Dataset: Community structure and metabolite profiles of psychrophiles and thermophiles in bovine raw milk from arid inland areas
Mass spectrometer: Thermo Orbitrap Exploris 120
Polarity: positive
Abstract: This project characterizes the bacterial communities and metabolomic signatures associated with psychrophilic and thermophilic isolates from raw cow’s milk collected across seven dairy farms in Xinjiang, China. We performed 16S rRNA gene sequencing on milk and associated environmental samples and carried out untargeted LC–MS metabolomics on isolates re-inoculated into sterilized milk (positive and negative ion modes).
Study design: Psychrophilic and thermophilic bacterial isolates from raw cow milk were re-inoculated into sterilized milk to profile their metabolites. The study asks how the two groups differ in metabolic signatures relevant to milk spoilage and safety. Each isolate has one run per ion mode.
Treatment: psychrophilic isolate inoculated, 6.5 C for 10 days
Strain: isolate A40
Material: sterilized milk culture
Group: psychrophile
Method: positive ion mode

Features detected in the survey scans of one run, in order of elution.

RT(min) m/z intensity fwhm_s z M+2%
4.14 259.1804 1.1e5 17 - -
4.14 324.4207 8.1e4 2 - -
4.14 724.9671 7.3e4 16 2 -
4.14 323.9745 7.2e4 16 - -
4.14 628.3838 4.2e4 3 2 -
4.15 334.7303 2.3e5 20 - -
4.15 323.7237 1.7e5 17 - -
4.15 429.2365 1.3e5 2 2 -
4.15 469.3279 1.0e5 2 1 -
4.15 345.7368 5.5e4 11 - -
4.15 396.8022 1.3e5 2 2 -
4.15 290.5914 8.5e4 17 - -
4.15 423.2760 7.3e4 3 2 -
4.15 646.4399 4.0e4 18 - -
4.15 370.4901 3.9e4 5 - -
4.16 650.3973 5.2e4 3 2 -
4.16 405.5249 4.8e4 5 - -
4.16 394.2677 4.4e4 5 - -
4.16 540.6986 3.8e4 12 - -
4.17 667.9514 2.3e5 21 - -
4.17 527.7642 7.0e4 3 2 -
4.17 298.2231 5.9e4 4 - -
4.17 363.4891 5.6e4 7 - -
4.17 576.3915 1.0e5 2 1 -
4.17 525.2867 6.4e4 2 2 -
4.17 672.4098 5.9e4 3 2 -
4.17 281.1964 5.6e4 4 - -
4.17 405.2741 4.4e4 4 - -
4.17 690.4663 4.0e4 18 - -
4.18 445.2890 8.9e4 2 2 -
4.18 694.4230 4.9e4 3 - -
4.18 276.5902 4.7e4 14 - -
4.19 467.3021 8.9e4 2 2 -
4.19 321.2228 7.4e4 5 2 -
4.19 345.4859 5.9e4 8 - -
4.19 351.9808 5.5e4 16 - -
4.19 555.2972 4.4e4 2 2 -
4.19 636.4120 4.3e4 3 1 -
4.19 460.6469 3.7e4 14 - -
4.20 334.4796 2.9e5 21 - -
